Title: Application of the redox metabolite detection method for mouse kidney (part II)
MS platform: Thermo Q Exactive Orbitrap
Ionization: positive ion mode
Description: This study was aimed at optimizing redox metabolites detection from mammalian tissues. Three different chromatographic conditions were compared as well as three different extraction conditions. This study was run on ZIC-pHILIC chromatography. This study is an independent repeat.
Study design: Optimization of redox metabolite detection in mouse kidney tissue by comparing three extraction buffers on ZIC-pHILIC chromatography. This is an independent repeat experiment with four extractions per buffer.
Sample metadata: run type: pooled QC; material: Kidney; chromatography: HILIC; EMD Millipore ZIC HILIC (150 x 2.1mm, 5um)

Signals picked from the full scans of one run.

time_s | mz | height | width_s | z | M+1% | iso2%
553 | 626.080 | 2.0e5 | 6 | - | - | -
553 | 210.061 | 1.8e5 | 12 | - | - | -
553 | 162.112 | 1.6e5 | 21 | - | - | -
553 | 795.058 | 1.6e5 | 7 | - | - | -
553 | 464.373 | 1.5e5 | 144 | - | - | -
553 | 251.185 | 1.5e5 | 49 | - | - | -
553 | 545.030 | 1.4e5 | 7 | - | - | -
553 | 82.014 | 7.7e4 | 181 | - | - | -
553 | 163.978 | 7.5e4 | 7 | - | - | -
554 | 345.078 | 2.9e5 | 13 | - | - | -
554 | 789.131 | 2.5e5 | 10 | 1 | 38 | -
554 | 420.015 | 2.4e5 | 13 | - | - | -
554 | 335.082 | 2.0e5 | 22 | - | - | -
554 | 166.107 | 1.2e5 | 12 | - | - | -
554 | 144.138 | 9.5e4 | 165 | - | - | -
554 | 204.044 | 7.2e4 | 12 | - | - | -
556 | 101.071 | 3.0e5 | 15 | - | - | -
556 | 170.092 | 2.1e5 | 55 | - | - | -
556 | 368.425 | 1.8e5 | 62 | - | - | -
556 | 295.000 | 1.1e5 | 7 | - | - | -
556 | 120.065 | 1.1e5 | 12 | - | - | -
556 | 471.032 | 9.9e4 | 10 | - | - | -
556 | 273.253 | 7.0e4 | 103 | - | - | -
557 | 73.789 | 3.2e5 | 9 | - | - | -
557 | 811.113 | 3.1e5 | 10 | 1 | 28 | -
557 | 524.056 | 1.4e5 | 13 | - | - | -
557 | 131.047 | 1.2e5 | 15 | - | - | -
557 | 724.083 | 1.1e5 | 9 | - | - | -
557 | 800.120 | 1.1e5 | 9 | - | - | -
557 | 403.232 | 1.1e5 | 255 | - | - | -
557 | 101.107 | 7.7e4 | 12 | - | - | -
557 | 572.488 | 7.0e4 | 28 | - | - | -
557 | 130.087 | 6.2e4 | 33 | - | - | -
557 | 188.176 | 5.5e4 | 28 | - | - | -
557 | 236.113 | 4.0e4 | 15 | - | - | -
558 | 164.128 | 9.1e4 | 10 | - | - | -
558 | 267.097 | 8.1e4 | 15 | - | - | -
558 | 291.155 | 7.8e4 | 12 | - | - | -
558 | 117.091 | 7.7e4 | 28 | - | - | -
558 | 154.134 | 6.2e4 | 12 | - | - | -
558 | 322.295 | 6.1e4 | 16 | - | - | -
558 | 102.091 | 6.1e4 | 50 | - | - | -
558 | 250.086 | 5.8e4 | 45 | - | - | -
558 | 156.991 | 5.2e4 | 27 | - | - | -
558 | 256.012 | 5.2e4 | 10 | - | - | -
558 | 255.119 | 4.0e4 | 12 | - | - | -
560 | 190.071 | 2.0e5 | 12 | - | - | -
560 | 667.124 | 1.8e5 | 12 | - | - | -
560 | 311.164 | 1.4e5 | 224 | - | - | -
560 | 833.094 | 1.1e5 | 9 | - | - | -
560 | 737.614 | 9.0e4 | 7 | - | - | -
560 | 768.089 | 8.8e4 | 12 | - | - | -
560 | 702.066 | 8.4e4 | 9 | - | - | -
560 | 675.107 | 8.1e4 | 6 | - | - | -
560 | 380.241 | 7.8e4 | 83 | - | - | -
560 | 748.605 | 6.4e4 | 6 | - | - | -
560 | 156.138 | 5.0e4 | 6 | - | - | -
560 | 179.064 | 4.7e4 | 22 | - | - | -
560 | 125.096 | 4.3e4 | 16 | - | - | -
560 | 252.997 | 4.0e4 | 18 | - | - | -
561 | 342.140 | 2.1e5 | 12 | - | - | -
561 | 186.087 | 2.0e5 | 13 | - | - | -
561 | 237.108 | 1.9e5 | 22 | - | - | -
561 | 272.171 | 1.7e5 | 15 | - | - | -
561 | 173.092 | 1.2e5 | 12 | - | - | -
561 | 371.042 | 1.2e5 | 13 | - | - | -
561 | 129.139 | 1.1e5 | 90 | - | - | -
561 | 277.139 | 1.1e5 | 16 | - | - | -
561 | 225.123 | 8.9e4 | 16 | - | - | -
561 | 252.077 | 8.6e4 | 15 | - | - | -
561 | 478.107 | 6.2e4 | 6 | - | - | -
561 | 316.982 | 6.2e4 | 9 | - | - | -
561 | 690.112 | 6.1e4 | 9 | - | - | -
561 | 502.065 | 6.1e4 | 12 | - | - | -
561 | 368.000 | 6.0e4 | 6 | - | - | -
561 | 132.102 | 5.4e4 | 50 | - | - | -
561 | 244.165 | 5.3e4 | 6 | - | - | -
561 | 117.959 | 5.1e4 | 24 | - | - | -
561 | 340.393 | 5.0e4 | 10 | - | - | -
561 | 160.181 | 5.0e4 | 27 | - | - | -
561 | 234.185 | 5.0e4 | 30 | - | - | -
561 | 537.042 | 4.7e4 | 15 | - | - | -
561 | 127.087 | 4.3e4 | 13 | - | - | -
561 | 128.071 | 3.7e4 | 18 | - | - | -
563 | 230.113 | 2.4e5 | 16 | - | - | -
563 | 221.003 | 2.2e5 | 16 | - | - | -
563 | 708.081 | 1.8e5 | 10 | 1 | 25 | -
563 | 151.048 | 1.7e5 | 12 | - | - | -
563 | 255.095 | 1.3e5 | 10 | - | - | -
563 | 191.040 | 1.0e5 | 10 | - | - | -
563 | 115.964 | 1.0e5 | 34 | - | - | -
563 | 209.077 | 9.0e4 | 25 | - | - | -
563 | 103.955 | 7.4e4 | 76 | - | - | -
563 | 191.066 | 6.3e4 | 18 | - | - | -
563 | 268.051 | 6.0e4 | 12 | - | - | -
563 | 242.113 | 5.8e4 | 12 | - | - | -
563 | 406.132 | 5.6e4 | 9 | - | - | -
563 | 209.978 | 5.2e4 | 7 | - | - | -
563 | 313.175 | 4.5e4 | 16 | - | - | -
563 | 177.054 | 4.4e4 | 15 | - | - | -
563 | 206.067 | 4.0e4 | 15 | - | - | -
564 | 365.105 | 2.8e5 | 19 | - | - | -
564 | 381.079 | 4.5e4 | 16 | - | - | -
564 | 280.162 | 4.0e4 | 10 | - | - | -
564 | 356.156 | 3.6e4 | 10 | - | - | -
566 | 348.089 | 7.8e4 | 21 | - | - | -
566 | 337.142 | 5.1e4 | 13 | - | - | -
566 | 371.101 | 4.4e4 | 7 | - | - | -
567 | 326.108 | 1.6e5 | 15 | - | - | -
567 | 269.113 | 1.4e5 | 15 | - | - | -
567 | 377.050 | 1.4e5 | 19 | - | - | -
567 | 242.985 | 8.9e4 | 10 | - | - | -
567 | 290.087 | 5.8e4 | 10 | - | - | -
567 | 154.086 | 4.6e4 | 7 | - | - | -
567 | 521.381 | 4.1e4 | 12 | - | - | -
567 | 248.016 | 4.0e4 | 13 | - | - | -
567 | 117.066 | 3.2e4 | 10 | - | - | -
569 | 360.141 | 1.7e5 | 16 | - | - | -
569 | 162.929 | 1.3e5 | 10 | - | - | -
569 | 249.108 | 1.1e5 | 30 | - | - | -
569 | 230.006 | 9.6e4 | 18 | - | - | -
569 | 144.927 | 7.0e4 | 10 | - | - | -
569 | 399.032 | 6.6e4 | 15 | - | - | -
569 | 202.921 | 6.5e4 | 9 | - | - | -
569 | 74.098 | 5.6e4 | 16 | - | - | -
569 | 316.188 | 5.2e4 | 22 | - | - | -
569 | 265.179 | 4.9e4 | 24 | - | - | -
569 | 96.957 | 4.9e4 | 13 | - | - | -
569 | 160.120 | 4.7e4 | 21 | - | - | -
569 | 392.034 | 4.1e4 | 10 | - | - | -
570 | 236.998 | 4.3e4 | 16 | - | - | -
570 | 297.058 | 3.5e4 | 9 | - | - | -
570 | 255.008 | 3.2e4 | 7 | - | - | -
572 | 219.097 | 2.8e5 | 16 | - | - | -
572 | 203.223 | 7.9e4 | 49 | - | - | -
572 | 247.982 | 6.1e4 | 18 | - | - | -
572 | 291.095 | 6.1e4 | 12 | - | - | -
572 | 213.048 | 5.3e4 | 12 | - | - | -
572 | 246.062 | 4.2e4 | 6 | - | - | -
572 | 197.154 | 4.0e4 | 19 | - | - | -
573 | 89.107 | 1.8e5 | 87 | - | - | -
573 | 226.116 | 6.7e4 | 12 | - | - | -
573 | 156.964 | 6.3e4 | 13 | - | - | -
573 | 253.998 | 5.5e4 | 10 | - | - | -
573 | 372.151 | 4.7e4 | 10 | - | - | -
573 | 170.117 | 4.4e4 | 22 | - | - | -
573 | 147.113 | 4.1e4 | 10 | - | - | -
573 | 268.103 | 4.1e4 | 13 | - | - | -
573 | 260.074 | 3.3e4 | 9 | - | - | -
575 | 184.181 | 2.5e5 | 104 | - | - | -
575 | 214.006 | 2.1e5 | 13 | - | - | -
575 | 72.081 | 1.6e5 | 90 | - | - | -
575 | 263.123 | 1.5e5 | 28 | - | - | -
575 | 384.115 | 1.5e5 | 13 | - | - | -
575 | 249.015 | 8.3e4 | 18 | - | - | -
575 | 428.079 | 7.1e4 | 25 | - | - | -
575 | 204.134 | 5.6e4 | 18 | - | - | -
575 | 412.113 | 5.4e4 | 10 | - | - | -
575 | 207.989 | 5.2e4 | 12 | - | - | -
575 | 233.038 | 5.0e4 | 19 | - | - | -
575 | 192.168 | 4.8e4 | 18 | - | - | -
575 | 329.193 | 4.6e4 | 7 | - | - | -
575 | 212.212 | 3.9e4 | 13 | - | - | -
575 | 156.138 | 3.8e4 | 13 | - | - | -
575 | 254.175 | 3.8e4 | 9 | - | - | -
575 | 126.066 | 3.7e4 | 16 | - | - | -
576 | 363.169 | 1.9e5 | 12 | - | - | -
576 | 175.071 | 1.8e5 | 12 | - | - | -
576 | 377.023 | 8.5e4 | 13 | - | - | -
576 | 168.044 | 8.2e4 | 13 | - | - | -
576 | 265.069 | 7.8e4 | 10 | - | - | -
576 | 197.041 | 6.0e4 | 10 | - | - | -
576 | 304.016 | 5.0e4 | 6 | - | - | -
576 | 110.071 | 4.6e4 | 24 | - | - | -
576 | 273.155 | 4.5e4 | 7 | - | - | -
576 | 406.033 | 4.3e4 | 9 | - | - | -
576 | 289.175 | 4.3e4 | 9 | - | - | -
578 | 249.095 | 2.4e5 | 12 | - | - | -
578 | 439.142 | 2.3e5 | 13 | 1 | 23 | -
578 | 361.100 | 2.2e5 | 12 | - | - | -
578 | 288.105 | 2.0e5 | 12 | - | - | -
578 | 355.042 | 2.0e5 | 13 | - | - | -
578 | 383.041 | 2.0e5 | 10 | - | - | -
578 | 326.171 | 1.6e5 | 10 | - | - | -
578 | 275.160 | 1.2e5 | 12 | - | - | -
578 | 147.168 | 1.2e5 | 87 | - | - | -
578 | 183.149 | 1.1e5 | 53 | - | - | -
578 | 266.123 | 1.1e5 | 15 | - | - | -
578 | 207.998 | 1.0e5 | 12 | - | - | -
578 | 546.059 | 8.7e4 | 9 | - | - | -
578 | 356.071 | 8.3e4 | 28 | - | - | -
578 | 194.058 | 6.5e4 | 7 | - | - | -
578 | 325.998 | 5.9e4 | 7 | - | - | -
578 | 232.169 | 5.7e4 | 44 | - | - | -
578 | 113.000 | 5.6e4 | 9 | - | - | -
578 | 226.000 | 5.0e4 | 13 | - | - | -
578 | 169.086 | 4.3e4 | 15 | - | - | -
578 | 201.160 | 4.2e4 | 13 | - | - | -
578 | 210.087 | 4.2e4 | 10 | - | - | -
578 | 145.985 | 4.0e4 | 42 | - | - | -
579 | 149.057 | 2.3e5 | 13 | - | - | -
579 | 152.032 | 1.8e5 | 12 | - | - | -
579 | 288.118 | 1.7e5 | 16 | - | - | -
579 | 86.060 | 1.4e5 | 18 | - | - | -
579 | 339.065 | 1.4e5 | 13 | - | - | -
579 | 317.083 | 1.3e5 | 12 | - | - | -
579 | 502.096 | 1.2e5 | 9 | - | - | -
579 | 204.018 | 1.1e5 | 15 | - | - | -
579 | 480.114 | 1.1e5 | 9 | - | - | -
579 | 524.078 | 1.0e5 | 7 | - | - | -
579 | 87.044 | 9.9e4 | 16 | - | - | -
579 | 131.034 | 9.6e4 | 15 | - | - | -
579 | 393.039 | 9.0e4 | 12 | - | - | -
579 | 152.049 | 9.0e4 | 15 | - | - | -
579 | 261.155 | 8.9e4 | 13 | - | - | -
579 | 178.122 | 8.3e4 | 54 | - | - | -
579 | 338.182 | 5.6e4 | 13 | - | - | -
579 | 263.073 | 5.4e4 | 15 | - | - | -
579 | 245.006 | 5.4e4 | 13 | - | - | -
579 | 364.000 | 5.1e4 | 13 | - | - | -
579 | 131.047 | 4.1e4 | 7 | - | - | -
581 | 148.052 | 1.7e5 | 12 | - | - | -
581 | 154.074 | 1.7e5 | 13 | - | - | -
581 | 317.095 | 1.7e5 | 9 | - | - | -
581 | 339.077 | 1.3e5 | 12 | - | - | -
581 | 148.108 | 1.1e5 | 9 | - | - | -
581 | 165.088 | 1.1e5 | 42 | - | - | -
581 | 301.150 | 9.2e4 | 19 | - | - | -
581 | 186.007 | 9.0e4 | 13 | - | - | -
581 | 314.182 | 8.9e4 | 15 | - | - | -
581 | 148.070 | 8.3e4 | 13 | - | - | -
581 | 570.098 | 7.1e4 | 7 | - | - | -
581 | 451.043 | 6.2e4 | 7 | - | - | -
581 | 548.116 | 5.6e4 | 7 | - | - | -
581 | 153.091 | 5.6e4 | 45 | - | - | -
581 | 357.283 | 5.3e4 | 117 | - | - | -
581 | 592.080 | 5.0e4 | 6 | - | - | -
581 | 188.129 | 4.9e4 | 19 | - | - | -
581 | 254.010 | 4.7e4 | 9 | - | - | -
581 | 116.053 | 4.6e4 | 24 | - | - | -
582 | 148.056 | 3.1e5 | 12 | - | - | -
582 | 371.057 | 2.4e5 | 16 | - | - | -
582 | 429.062 | 1.7e5 | 12 | - | - | -
582 | 407.080 | 1.4e5 | 10 | - | - | -
582 | 213.160 | 7.3e4 | 122 | - | - | -
582 | 385.085 | 7.0e4 | 7 | - | - | -
582 | 205.086 | 5.9e4 | 34 | - | - | -
582 | 167.107 | 5.4e4 | 27 | - | - | -
584 | 475.083 | 1.8e5 | 10 | - | - | -
584 | 320.036 | 1.6e5 | 15 | - | - | -
584 | 568.185 | 1.2e5 | 18 | - | - | -
584 | 401.063 | 1.2e5 | 12 | - | - | -
584 | 562.095 | 1.1e5 | 12 | - | - | -
584 | 342.018 | 1.0e5 | 12 | - | - | -
584 | 497.065 | 9.8e4 | 9 | - | - | -
584 | 148.050 | 7.8e4 | 12 | - | - | -
584 | 211.056 | 7.3e4 | 15 | - | - | -
584 | 176.055 | 6.7e4 | 19 | - | - | -
584 | 449.133 | 6.0e4 | 7 | - | - | -
584 | 294.227 | 5.9e4 | 48 | - | - | -
584 | 154.086 | 5.2e4 | 12 | - | - | -
584 | 101.060 | 4.9e4 | 43 | - | - | -
584 | 253.179 | 4.8e4 | 12 | - | - | -
584 | 347.156 | 4.7e4 | 9 | - | - | -
584 | 233.915 | 3.8e4 | 24 | - | - | -
584 | 144.102 | 3.5e4 | 16 | - | - | -
585 | 453.101 | 3.2e5 | 10 | - | - | -
585 | 431.119 | 2.9e5 | 13 | - | - | -
585 | 353.108 | 2.5e5 | 9 | - | - | -
585 | 214.091 | 2.1e5 | 78 | - | - | -
585 | 222.079 | 1.5e5 | 12 | - | - | -
585 | 226.037 | 1.4e5 | 18 | - | - | -
585 | 353.120 | 1.2e5 | 56 | - | - | -
585 | 375.090 | 1.1e5 | 9 | - | - | -
585 | 427.151 | 9.5e4 | 10 | - | - | -
585 | 294.040 | 9.2e4 | 12 | - | - | -
585 | 262.103 | 8.1e4 | 12 | - | - | -
585 | 319.044 | 7.5e4 | 7 | - | - | -
585 | 106.086 | 7.1e4 | 45 | - | - | -
585 | 276.001 | 7.1e4 | 12 | - | - | -
585 | 230.140 | 6.7e4 | 30 | - | - | -
585 | 347.044 | 6.5e4 | 10 | - | - | -
585 | 284.085 | 6.4e4 | 6 | - | - | -
585 | 611.184 | 6.3e4 | 40 | - | - | -
585 | 131.162 | 6.2e4 | 61 | - | - | -
585 | 114.111 | 5.5e4 | 18 | - | - | -
585 | 123.117 | 5.0e4 | 40 | - | - | -
585 | 252.997 | 4.8e4 | 24 | - | - | -
585 | 214.099 | 4.5e4 | 22 | - | - | -
587 | 582.061 | 2.4e5 | 15 | - | - | -
587 | 285.119 | 1.9e5 | 15 | - | - | -
587 | 443.093 | 1.6e5 | 10 | - | - | -
587 | 436.342 | 1.5e5 | 114 | - | - | -
587 | 101.035 | 1.5e5 | 19 | - | - | -
587 | 395.161 | 1.4e5 | 12 | - | - | -
587 | 448.363 | 1.2e5 | 55 | - | - | -
587 | 528.054 | 1.1e5 | 12 | - | - | -
587 | 508.069 | 1.1e5 | 9 | - | - | -
587 | 517.429 | 9.3e4 | 141 | - | - | -
587 | 409.154 | 7.1e4 | 7 | - | - | -
587 | 489.398 | 6.5e4 | 77 | - | - | -
587 | 604.042 | 6.4e4 | 12 | - | - | -
587 | 333.117 | 6.4e4 | 12 | - | - | -
587 | 161.128 | 6.3e4 | 21 | - | - | -
587 | 316.022 | 6.2e4 | 7 | - | - | -
587 | 421.322 | 5.5e4 | 42 | - | - | -
587 | 684.202 | 5.3e4 | 36 | - | - | -
587 | 299.100 | 5.1e4 | 15 | - | - | -
587 | 136.105 | 4.8e4 | 43 | - | - | -
587 | 109.101 | 3.9e4 | 24 | - | - | -
588 | 119.058 | 2.2e5 | 19 | - | - | -
588 | 264.047 | 2.0e5 | 13 | - | - | -
588 | 264.054 | 9.5e4 | 15 | - | - | -
588 | 255.134 | 7.6e4 | 16 | - | - | -
588 | 100.076 | 7.4e4 | 98 | - | - | -
588 | 130.061 | 7.1e4 | 18 | - | - | -
588 | 156.149 | 6.7e4 | 10 | - | - | -
588 | 423.074 | 6.5e4 | 7 | - | - | -
588 | 141.051 | 5.9e4 | 30 | - | - | -
588 | 703.574 | 5.8e4 | 19 | - | - | -
588 | 121.966 | 5.6e4 | 56 | - | - | -
588 | 250.188 | 5.0e4 | 45 | - | - | -
588 | 184.051 | 5.0e4 | 10 | - | - | -
588 | 230.175 | 4.9e4 | 45 | - | - | -
588 | 148.025 | 4.7e4 | 38 | - | - | -
588 | 254.175 | 4.6e4 | 39 | - | - | -
590 | 284.032 | 1.7e5 | 13 | - | - | -
590 | 116.107 | 1.3e5 | 34 | - | - | -
590 | 118.065 | 1.2e5 | 16 | - | - | -
590 | 156.027 | 7.8e4 | 16 | - | - | -
590 | 346.197 | 7.5e4 | 13 | - | - | -
590 | 734.568 | 6.5e4 | 24 | - | - | -
590 | 306.075 | 6.4e4 | 15 | - | - | -
590 | 156.042 | 5.6e4 | 15 | - | - | -
590 | 389.121 | 5.0e4 | 7 | - | - | -
590 | 576.410 | 4.3e4 | 10 | - | - | -
591 | 230.991 | 2.3e5 | 18 | - | - | -
591 | 187.001 | 1.3e5 | 16 | - | - | -
591 | 412.113 | 1.2e5 | 12 | - | - | -
591 | 483.054 | 9.2e4 | 15 | - | - | -
591 | 387.047 | 8.8e4 | 9 | - | - | -
591 | 252.108 | 7.3e4 | 16 | - | - | -
591 | 688.135 | 7.1e4 | 7 | - | - | -
591 | 158.165 | 6.3e4 | 113 | - | - | -
591 | 371.315 | 6.1e4 | 91 | - | - | -
591 | 408.272 | 4.8e4 | 21 | - | - | -
591 | 157.170 | 4.5e4 | 47 | - | - | -
591 | 188.176 | 4.5e4 | 12 | - | - | -
593 | 271.103 | 2.5e5 | 15 | - | - | -
593 | 125.000 | 2.3e5 | 15 | - | - | -
593 | 263.049 | 1.6e5 | 15 | - | - | -
593 | 427.106 | 1.5e5 | 9 | - | - | -
593 | 361.074 | 1.3e5 | 12 | - | - | -
593 | 141.138 | 1.1e5 | 49 | - | - | -
593 | 214.059 | 1.1e5 | 15 | - | - | -
593 | 232.986 | 1.0e5 | 19 | - | - | -
593 | 213.018 | 9.7e4 | 10 | - | - | -
593 | 432.041 | 8.7e4 | 9 | - | - | -
593 | 470.029 | 8.2e4 | 13 | - | - | -
593 | 139.050 | 7.4e4 | 228 | - | - | -
593 | 159.149 | 7.3e4 | 88 | - | - | -
593 | 531.136 | 7.2e4 | 12 | - | - | -
593 | 86.096 | 6.3e4 | 15 | - | - | -
593 | 137.046 | 5.4e4 | 45 | - | - | -
593 | 179.064 | 5.1e4 | 13 | - | - | -
593 | 369.428 | 4.8e4 | 13 | - | - | -
593 | 177.148 | 4.0e4 | 56 | - | - | -
594 | 184.062 | 3.1e5 | 13 | - | - | -
594 | 88.039 | 3.0e5 | 15 | - | - | -
594 | 198.085 | 2.1e5 | 20 | - | - | -
594 | 250.093 | 1.7e5 | 24 | - | - | -
594 | 228.037 | 1.5e5 | 13 | - | - | -
594 | 417.187 | 1.2e5 | 15 | - | - | -
594 | 199.990 | 7.1e4 | 10 | - | - | -
594 | 116.071 | 6.9e4 | 43 | - | - | -
594 | 492.405 | 6.7e4 | 85 | - | - | -
594 | 188.997 | 6.5e4 | 16 | - | - | -
594 | 247.166 | 6.2e4 | 76 | - | - | -
594 | 437.345 | 5.8e4 | 25 | - | - | -
594 | 344.005 | 5.8e4 | 7 | - | - | -
594 | 372.004 | 5.8e4 | 7 | - | - | -
594 | 185.165 | 4.8e4 | 132 | - | - | -
594 | 294.962 | 4.7e4 | 10 | - | - | -
594 | 160.120 | 4.4e4 | 16 | - | - | -
596 | 389.239 | 2.9e5 | 12 | 1 | 18 | -
596 | 306.058 | 1.8e5 | 9 | - | - | -
596 | 292.113 | 1.6e5 | 13 | - | - | -
596 | 400.051 | 1.3e5 | 10 | - | - | -
596 | 144.065 | 1.3e5 | 15 | - | - | -
596 | 328.125 | 1.1e5 | 15 | - | - | -
596 | 410.058 | 8.6e4 | 7 | - | - | -
596 | 257.153 | 7.5e4 | 40 | - | - | -
596 | 345.106 | 7.2e4 | 12 | - | - | -
596 | 499.240 | 6.7e4 | 10 | - | - | -
596 | 196.133 | 6.1e4 | 26 | - | - | -
596 | 74.098 | 5.7e4 | 12 | - | - | -
596 | 130.086 | 5.1e4 | 13 | - | - | -
596 | 321.165 | 4.6e4 | 7 | - | - | -
596 | 392.017 | 4.5e4 | 9 | - | - | -
596 | 128.070 | 3.9e4 | 19 | - | - | -
